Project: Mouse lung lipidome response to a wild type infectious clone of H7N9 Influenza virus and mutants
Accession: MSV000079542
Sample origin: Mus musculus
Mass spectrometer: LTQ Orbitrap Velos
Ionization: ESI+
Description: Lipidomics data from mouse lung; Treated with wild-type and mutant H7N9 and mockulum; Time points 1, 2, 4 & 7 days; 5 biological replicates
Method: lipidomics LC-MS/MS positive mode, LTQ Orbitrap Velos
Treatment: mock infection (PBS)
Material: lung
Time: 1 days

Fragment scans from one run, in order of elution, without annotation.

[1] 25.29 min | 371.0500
+++ [over 30%]: 355.0450; 328.9354; 259.1198 | ++ [10 to 30%]: 353.2403; 311.0588; 295.0047; 241.1035; 195.0161; 128.9428 | + [up to 10%]: 146.9893

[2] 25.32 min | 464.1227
+++ [over 30%]: 447.1859; 446.3981; 445.4218; 419.3159 | ++ [10 to 30%]: 418.4220; 404.4280; 403.3941 | + [up to 10%]: 428.4734; 401.4094; 334.2749

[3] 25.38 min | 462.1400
+++ [over 30%]: 445.1313 | ++ [10 to 30%]: 444.4321 | + [up to 10%]: 446.3802; 443.4255; 427.3301; 417.2947; 416.1056; 399.3466; 381.2660

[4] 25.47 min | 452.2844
+++ [over 30%]: 434.3872; 407.2608 | ++ [10 to 30%]: 435.3256; 389.3283 | + [up to 10%]: 417.3417; 416.3466; 408.2687; 392.3109; 295.2408; 157.0947

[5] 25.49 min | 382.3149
+++ [over 30%]: 364.2778; 337.2626; 175.0959; 103.0484 | ++ [10 to 30%]: 365.2882 | + [up to 10%]: 347.2688; 346.2669; 322.2481; 283.3358; 222.1262

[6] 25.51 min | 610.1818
+++ [over 30%]: 355.0681; 299.0604; 285.0082; 221.0832; 149.0441 | ++ [10 to 30%]: 418.9939; 400.9832; 344.9750; 281.0498; 239.0934

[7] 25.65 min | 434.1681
+++ [over 30%]: 385.1619; 237.0676 | ++ [10 to 30%]: 417.1700 | + [up to 10%]: 415.3708; 389.1110; 371.2725; 322.9940

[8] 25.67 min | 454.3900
+++ [over 30%]: 409.3232; 391.3367; 135.0192 | ++ [10 to 30%]: 437.3636; 436.4106 | + [up to 10%]: 408.2589; 395.3015; 394.1964; 390.6661; 95.1279

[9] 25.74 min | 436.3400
+++ [over 30%]: 239.0747; 100.1117 | ++ [10 to 30%]: 436.3456; 237.0779; 98.9837 | + [up to 10%]: 251.0475; 238.0779; 166.9999; 149.0214; 123.0790

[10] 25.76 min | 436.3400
+++ [over 30%]: 391.2951; 387.1254 | ++ [10 to 30%]: 419.3586 | + [up to 10%]: 417.7161; 392.1217; 390.1992; 322.9968; 239.0516; 237.0897; 100.1254

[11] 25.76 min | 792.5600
+++ [over 30%]: 184.0724 | ++ [10 to 30%]: 607.5530; 185.0757 | + [up to 10%]: 751.1610; 651.4605; 509.2068; 465.2383; 402.1111; 174.8487; 156.8827

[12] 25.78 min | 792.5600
+++ [over 30%]: 607.6073 | ++ [10 to 30%]: 774.6968; 606.6162; 605.6156 | + [up to 10%]: 775.6609; 729.5079; 651.5782; 608.4205
